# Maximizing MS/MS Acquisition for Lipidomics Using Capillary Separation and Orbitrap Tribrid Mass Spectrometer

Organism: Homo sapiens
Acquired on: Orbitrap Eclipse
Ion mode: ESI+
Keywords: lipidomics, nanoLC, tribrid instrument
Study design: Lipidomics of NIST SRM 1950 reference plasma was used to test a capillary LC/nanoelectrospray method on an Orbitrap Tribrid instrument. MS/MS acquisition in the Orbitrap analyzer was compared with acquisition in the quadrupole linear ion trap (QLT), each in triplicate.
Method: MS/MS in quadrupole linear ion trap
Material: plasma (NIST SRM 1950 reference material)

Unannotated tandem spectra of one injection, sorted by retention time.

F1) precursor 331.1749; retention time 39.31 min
Intense (> 50 %): 99.0540
Moderate (10–50 %): 107.9090	229.0181	270.9731	313.1890
Faint (≤ 10 %): 54.9400	57.0130	71.0240	72.9720	81.0551	83.0630	90.9810	95.0461	109.0330	117.0810	121.0741	135.1320	147.0650	148.9290	176.9491	225.1910	252.9620	257.1740

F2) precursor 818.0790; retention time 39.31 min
Intense (> 50 %): 184.1000
Moderate (10–50 %): 184.9490	384.7050	426.7430	468.9510	510.9880	553.0660	585.0790
Faint (≤ 10 %): 85.8630	186.0760	268.0861	298.9280	355.0881	382.7450	443.0201	457.8550	483.7350	495.7271	502.1141	513.0350	523.4640	526.7191	534.7791	538.2490	552.6411	557.9391	593.5800	598.1340	603.2380	608.4160	611.8530	617.9861	620.9870	721.6400	800.5290	806.5080

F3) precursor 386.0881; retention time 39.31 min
Intense (> 50 %): 226.0721	357.7990
Moderate (10–50 %): 72.9621	74.0350	91.0471	99.0150	149.0220	167.1250	219.1160	222.0480	225.1340	227.9780	238.9950	239.9850	244.9830	262.8570	263.1870	296.1501	299.9530
Faint (≤ 10 %): 144.8551	160.9071	162.9020	167.9271	217.0271	218.7570	220.8710	221.2151	227.0530	282.2001	295.1690	299.0090	326.9880	355.6680

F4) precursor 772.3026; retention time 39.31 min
Intense (> 50 %): 184.0121
Moderate (10–50 %): 221.0250	224.9940	239.0560	295.0850	299.0620
Faint (≤ 10 %): 149.0211	167.0331	281.0760	369.1181	422.7931	507.0750	510.9541	538.7661

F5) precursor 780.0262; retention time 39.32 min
Intense (> 50 %): 184.1150	514.7390	518.8710	546.9100	582.7970	597.4340
Moderate (10–50 %): 147.0380	238.9091	335.7180	360.6860	403.0490	430.8260	431.1990	445.7710	465.4940	471.7640	472.9260	487.8331	499.9290	508.9850	512.8300	513.4641	515.3260	519.9280	545.8190	547.3781	555.8730	557.0461	575.4321	595.1801	596.0830	597.8791	610.0940	621.1850	719.9460	721.3641

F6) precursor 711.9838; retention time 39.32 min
Intense (> 50 %): 381.8250	423.7660	465.8510	507.9890	511.7970	575.8730	603.0701
Moderate (10–50 %): 96.9981	353.7551	396.7570	397.3871	397.9390	422.8320	438.6721	439.1360	453.2340	480.7500	481.3701	492.5081	492.8420	495.4120	513.1490	533.8621	534.7900	540.0800	561.0220	562.0430	574.9190	588.9720
Faint (≤ 10 %): 86.1100	108.9851	369.0991	369.6760	508.7180	607.9100	671.0521

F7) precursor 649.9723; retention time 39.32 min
Intense (> 50 %): 508.0060	549.9650
Moderate (10–50 %): 164.9871	184.2091	202.1581	334.7040	357.7921	372.8531	412.9170	423.7991	441.9500	465.7721	466.1320	481.0550	481.3871	498.8880	522.8890	582.0411	629.3170	632.1310
Faint (≤ 10 %): 264.0970	301.1561	353.6651	382.1850	397.7610	398.8330	409.7951	422.2610	437.8810	457.1761	492.1210	501.2010	518.0060	554.9250	565.1940	640.8470

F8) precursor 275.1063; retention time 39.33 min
Intense (> 50 %): 105.1090	196.9960
Moderate (10–50 %): 57.0150	70.9560	80.9670	94.9990	109.0210	121.0231	123.1040	133.1130	135.0320	149.0031	215.1091	217.1040	257.0410
Faint (≤ 10 %): 54.9110	69.0690	83.1120	85.0870	88.9560	107.1320	111.1320	119.0941	137.1121	147.0691	150.9830	156.9060	160.9240	162.9730	164.9870	175.0931	189.1691	191.1960	215.8701	218.8960

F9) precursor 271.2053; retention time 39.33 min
Intense (> 50 %): 88.0650	130.0331	142.1461
Moderate (10–50 %): 54.9500	57.0360	70.9380	81.0310	83.0440	95.0400	99.0310	109.0610	123.0690	146.9791	148.9900	169.0041	187.1111	201.1430	215.1841	229.1610	253.1670
Faint (≤ 10 %): 66.9460	68.9200	85.0311	99.9801	101.0440	105.0491	110.9440	137.0620	154.9090	161.0350	170.9411	173.1330	183.0081	188.9490	199.0410	211.0891

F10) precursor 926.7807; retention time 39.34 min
Intense (> 50 %): 100.1380	626.6180	648.4400
Moderate (10–50 %): 79.0310	91.0070	95.1260	123.0750	125.0720	135.1431	147.1810	179.2140	187.1041	244.2650	279.9480	287.0870	320.2161	345.1810	550.6710	557.7120	574.4090	575.5410	576.3920	599.3500	600.5781	607.9590	622.1411	622.6560	629.4380	644.4470	645.6470	646.8670	647.6451	653.4670	867.8700	894.3130	908.8610

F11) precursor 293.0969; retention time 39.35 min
Intense (> 50 %): 101.0910	123.0291
Moderate (10–50 %): 149.0110	197.0170	237.1370
Faint (≤ 10 %): 55.0000	56.9520	58.9370	81.0210	95.0521	96.8870	109.1440	136.9700	177.0560	209.0860	233.0441	275.1030

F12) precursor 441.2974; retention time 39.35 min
Intense (> 50 %): 98.9990	441.3010
Moderate (10–50 %): 158.9790	265.3130	352.1550	381.2440
Faint (≤ 10 %): 57.0010	68.9811	70.9920	83.0850	95.0520	109.1320	181.1000	351.8521	385.2400

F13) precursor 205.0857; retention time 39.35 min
Intense (> 50 %): 121.0420	135.0461	148.9431	150.0290	177.8981	188.1920
Moderate (10–50 %): 57.0200	67.9840	71.0700	87.8881	90.9420	100.1360	102.0250	104.9390	118.0771	119.8840	122.1451	124.9381	127.9020	131.0900	133.0230	134.0081	136.0351	145.8970	153.0890	159.8300	161.0040	161.8770	164.2061	165.1591	189.1181	191.0700
Faint (≤ 10 %): 99.0881	109.9360	143.8650	171.0510

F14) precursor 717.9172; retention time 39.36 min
Intense (> 50 %): 184.1071
Moderate (10–50 %): 74.0830	386.3550	387.4431	387.8050	428.8080	429.7580	443.9730	444.8860	455.7550	469.0381	470.0741	471.8340	487.0470	513.9080	524.8781	525.6520	526.7681	537.8680	545.8470	567.7661	594.9020	609.1310	658.9091
Faint (≤ 10 %): 396.6581	470.8100	499.7130	510.9170	512.8801	518.2370	524.2280	528.9891	543.9020	563.4330	581.8500	595.8700

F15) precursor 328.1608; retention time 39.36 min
Intense (> 50 %): 221.0260	239.1071
Moderate (10–50 %): 91.0410	98.9851	225.0230	233.9290
Faint (≤ 10 %): 56.9441	72.9650	95.0280	125.1071	226.9830	238.2021

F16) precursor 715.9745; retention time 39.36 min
Intense (> 50 %): 384.7751	426.7000	468.7340	510.9330	578.9891
Moderate (10–50 %): 356.6630	357.0811	400.0051	441.7730	467.7340	483.7420	514.8281	515.8190	521.8830	536.8480	542.8610	563.8600	564.8051	591.8340	606.0400
Faint (≤ 10 %): 371.6750	382.7990	398.8221	400.9750	427.4111	440.8720	479.6610	493.7600	495.8331	511.9431	514.3500	538.0080	547.8881	549.9270	551.9161	592.1611

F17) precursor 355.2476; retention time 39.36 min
Intense (> 50 %): 72.9800	91.0360	284.9760
Moderate (10–50 %): 56.9731	149.0300	249.1541	267.0200	269.0170	277.2070
Faint (≤ 10 %): 66.9890	70.9990	97.0501	109.0760	111.1240	113.1260	121.1060	133.1170	135.0670	137.0890	147.1060	151.0910	160.9990	165.0900	220.9790	231.1260	295.1380

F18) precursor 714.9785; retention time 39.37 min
Intense (> 50 %): 383.6620	425.6750	467.8600	509.7840	577.9661	605.0480
Moderate (10–50 %): 121.0070	355.7110	356.0440	370.9590	371.8860	384.0470	398.6770	399.6590	440.7671	466.8050	467.4261	482.7170	483.2470	494.5741	508.5670	509.0790	510.0840	510.3940	512.8180	513.8490	514.8831	525.7840	537.0261	541.5740	541.8820	563.8550	591.0310
Faint (≤ 10 %): 382.8160	525.0071	562.9841

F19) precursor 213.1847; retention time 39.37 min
Intense (> 50 %): 56.9390	69.0570
Moderate (10–50 %): 42.9681	54.9460	67.0770	71.0651	79.0370	80.9580	85.1050	92.9601	95.0330	97.0540	99.0620	107.1220	109.1200	111.1170	113.0771	125.1051	126.0091	127.0481	129.0381	135.0480	137.1670	139.0421	140.9950	143.0890	149.0811	153.1200	155.0750	157.0610	159.0841	167.0330	169.1410	171.0240	195.1361
Faint (≤ 10 %): 104.9290

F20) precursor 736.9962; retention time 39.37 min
Intense (> 50 %): 468.9180	552.9250	619.8940	659.0630
Moderate (10–50 %): 98.0361	184.1040	314.2451	384.6660	399.3971	399.7610	425.9030	426.7870	442.0620	482.8110	483.7510	484.7201	510.9970	514.6590	522.2800	537.8160	542.2411	556.7680	557.7740	585.1220	589.0300	618.2271
Faint (≤ 10 %): 202.2150	486.7880	511.9070	512.9320	521.1730	542.7631	577.3881	580.9390	586.0160	718.5211

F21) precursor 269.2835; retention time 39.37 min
Intense (> 50 %): 99.0640
Moderate (10–50 %): 54.9450	56.9791	68.9591	71.0930	83.0460	97.0810	111.0260
Faint (≤ 10 %): 85.0540	95.0710	109.0380	122.9840	125.1110	135.1191	149.0111	152.9391	185.0410	194.9760	209.1830	213.0970	223.1320	241.1420	251.2111	252.0890

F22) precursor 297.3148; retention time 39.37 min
Intense (> 50 %): 227.0121
Moderate (10–50 %): 54.9660	56.9961	69.0531	70.9981	73.0330	81.0510	83.0581	85.0530	91.0800	92.9581	95.1210	97.1131	111.1350	121.0790	133.0531	199.0580	225.0750	226.2080	229.0820	281.0220	283.0710
Faint (≤ 10 %): 66.9580	75.0460	91.8910	107.1231	109.1411	135.0910	139.0211	149.0230	195.0381	211.0310	225.7981	237.2630	267.1880	279.1700

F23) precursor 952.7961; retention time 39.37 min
Intense (> 50 %): 952.7980
Moderate (10–50 %): 95.0720	100.0530	104.1430	149.0790	184.1400	216.0821	284.8121	298.9260	337.1990	339.1490	354.3410	354.9350	355.4010	358.9240	379.1420	429.8801	472.7650	495.2921	573.0640	591.7590	595.2820	599.3600	610.4390	621.5361	653.8050	697.2700	698.5870	721.8690	725.5981	779.4901	782.6310	830.8660	863.5760	895.1780
Faint (≤ 10 %): 384.7720

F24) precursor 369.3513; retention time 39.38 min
Intense (> 50 %): 111.1131	129.0051
Moderate (10–50 %): 56.9701	71.0230	73.0171	91.0721	101.0640	147.0410	285.0481	355.0510	357.7890
Faint (≤ 10 %): 54.9631	149.0350	166.9820	169.0100	268.8391	299.0331	301.0900

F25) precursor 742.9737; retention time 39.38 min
Intense (> 50 %): 453.8180	495.9460	510.9600	537.9100	619.7090	742.9670
Moderate (10–50 %): 184.0510	397.7910	399.7580	411.7061	425.8331	426.6940	468.7730	469.3280	482.8430	494.9000	509.9020	524.8821	620.1130	701.1161
Faint (≤ 10 %): 383.9140	410.6520	412.2411	427.1190	427.8010	441.0710	467.8870	469.8771	496.5410	514.0110	521.0250	525.3470	526.5320	570.6140	577.7881	618.8760

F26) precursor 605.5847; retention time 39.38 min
Intense (> 50 %): 299.1990	346.4120	570.4921
Moderate (10–50 %): 83.0641	95.0321	264.2200
Faint (≤ 10 %): 70.8800	81.0310	97.0540	111.0260	122.9790	135.1730	149.0891	225.2321	254.2980	265.1801	346.8960	413.7330	570.9171	587.4291

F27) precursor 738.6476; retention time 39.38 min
Intense (> 50 %): 184.0630
Moderate (10–50 %): 184.9970
Faint (≤ 10 %): 86.0790

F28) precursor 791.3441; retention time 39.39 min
Intense (> 50 %): 184.1180
Moderate (10–50 %): 314.3651	315.3090	493.4740	519.4321	521.5140	577.4820	775.3570
Faint (≤ 10 %): 86.1060	95.0710	109.1021	211.1530	495.2860	495.5920	547.3441	547.6580	549.4360	575.5710	733.5260

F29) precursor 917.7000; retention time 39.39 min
Intense (> 50 %): 649.4840	832.6251
Moderate (10–50 %): 86.0810	107.9300	147.0630	566.8290	604.5361	605.4980	637.0660	656.1140	666.0441	755.1670	773.7100
Faint (≤ 10 %): 100.8520	106.8801	122.9190	245.2420	319.2761	331.2951	341.0500	355.0860	378.8791	426.8440	515.2980	599.7200	610.3490	621.5080	633.2670	635.5140	635.8790	637.3701	775.7501	814.7860	843.9320	892.2640	899.9910

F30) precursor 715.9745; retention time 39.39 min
Intense (> 50 %): 427.7220	469.9570	511.9640	579.9490
Moderate (10–50 %): 357.6850	384.7531	385.1271	385.8690	397.8141	398.8020	399.9420	400.7970	401.8430	424.7010	426.6880	427.0040	440.8571	441.8110	442.9071	468.7250	483.9290	484.9600	511.0180	515.9280	522.8780	523.8010	542.9850	543.8621	550.9901	564.9750	565.8300	578.9170	593.0730	606.9970	656.8730
Faint (≤ 10 %): 399.1230

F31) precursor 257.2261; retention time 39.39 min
Intense (> 50 %): 56.9901
Moderate (10–50 %): 54.9711	68.9500	71.1000	81.0141	83.1021	85.0021	93.0771	95.0880	97.0510	108.0220	109.0681	111.1040	119.0940	121.0830	123.0241	131.1371	133.0470	135.1660	136.1110	137.1240	141.1270	142.0470	144.9860	147.0560	156.9821	159.0611	161.0990	173.0511	183.0090	196.9441	201.1820	210.9970	214.9981	229.2250	239.1601

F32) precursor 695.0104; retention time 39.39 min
Intense (> 50 %): 221.1131	225.1080	239.0370	295.1220	298.9800
Moderate (10–50 %): 72.9850	149.0661	167.0631	313.0770	369.1591	387.7720	513.8700	528.7761	555.9520	556.3051	587.9050
Faint (≤ 10 %): 224.7510	226.7400	227.1150	280.9210	281.2430	354.9871	386.9541	402.7791	429.9081	443.0571	444.7350	471.7360	472.0570	485.7801	512.9530	531.9690	554.9401	633.9820

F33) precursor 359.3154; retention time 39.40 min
Intense (> 50 %): 98.9921
Moderate (10–50 %): 100.0201	270.0691
Faint (≤ 10 %): 54.9151	56.9890	80.9540	97.0710	226.1730	269.1690

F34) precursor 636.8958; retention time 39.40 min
Intense (> 50 %): 430.0270	471.8051	486.1210	497.7251	512.9490
Moderate (10–50 %): 184.1450	265.1960	358.6720	372.7581	385.7770	388.0091	401.9420	413.4800	414.0471	416.6600	429.0640	441.7471	443.7900	444.2941	445.0790	455.6960	456.0510	458.2751	469.9631	499.7531	513.6011	514.3070	529.0260	539.8350	545.8590	546.8490	556.1250	580.0781	609.8260	619.6680	621.9041

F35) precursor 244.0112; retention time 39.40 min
Intense (> 50 %): 54.9811	83.0390
Moderate (10–50 %): 73.0080	159.9790
Faint (≤ 10 %): 57.0140	216.0270

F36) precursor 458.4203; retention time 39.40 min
Intense (> 50 %): 127.1060	308.2000
Moderate (10–50 %): 71.0091	87.9870	102.1001	109.0451	139.1090	145.1590	153.1740	181.0800	185.0490	199.0580	203.0051	291.2591	356.8860	358.7260	361.0540	398.2561	402.3980	423.1871
Faint (≤ 10 %): 73.9640	119.1101	133.0540	202.0130	209.1480	217.1470	269.8630	284.9510	315.0860	360.0260	370.0480	374.7161	396.1060	426.3270	440.2370	440.6641

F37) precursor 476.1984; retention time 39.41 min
Intense (> 50 %): 142.1370	372.0830
Moderate (10–50 %): 81.0380	88.0360	149.0550	202.0330	220.9811	222.0070	222.9790	225.0551	226.0870	227.1911	238.9740	240.0170	240.9370	297.2550	298.1590	299.2080	300.0070	301.0440	302.0560
Faint (≤ 10 %): 54.9080	56.9260	166.9601	224.2340	226.8130	228.0820	241.2730	242.0100	281.9931	296.2220	370.0300	370.8091	394.8141	419.0770	443.2500

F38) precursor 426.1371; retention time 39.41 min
Intense (> 50 %): 228.9630	355.7361
Moderate (10–50 %): 101.0500	271.0621	369.7501	383.7770
Faint (≤ 10 %): 80.9910	84.9560	326.1180	384.3540

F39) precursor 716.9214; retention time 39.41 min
Intense (> 50 %): 385.7241	427.8130	469.7810	511.8990	515.8160	579.9111	607.0131
Moderate (10–50 %): 356.7890	357.6680	384.7330	399.7610	400.8890	426.6880	441.8631	442.7590	468.8810	485.0260	494.9470	510.8900	516.7890	522.7531	527.8990	543.8950	564.8580	578.9300	592.9410
Faint (≤ 10 %): 358.0070	372.7120	383.7180	401.9100	473.6500	480.8241	495.7050	496.8690	514.4630	514.9090

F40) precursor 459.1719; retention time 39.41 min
Intense (> 50 %): 148.9430	159.0380	166.9460	225.1010	226.0031	299.0500	300.0400	383.3151
Moderate (10–50 %): 73.0151	90.9970	119.0690	150.0340	168.0020	184.1111	221.0731	222.0660	227.0580	227.9690	238.7520	239.2540	240.0861	280.9870	295.1200	296.1140
Faint (≤ 10 %): 56.9120	73.9481	85.0050	97.1190	267.3030	282.1340	286.0070	314.1500	370.0050	382.1650	383.9691	442.1130
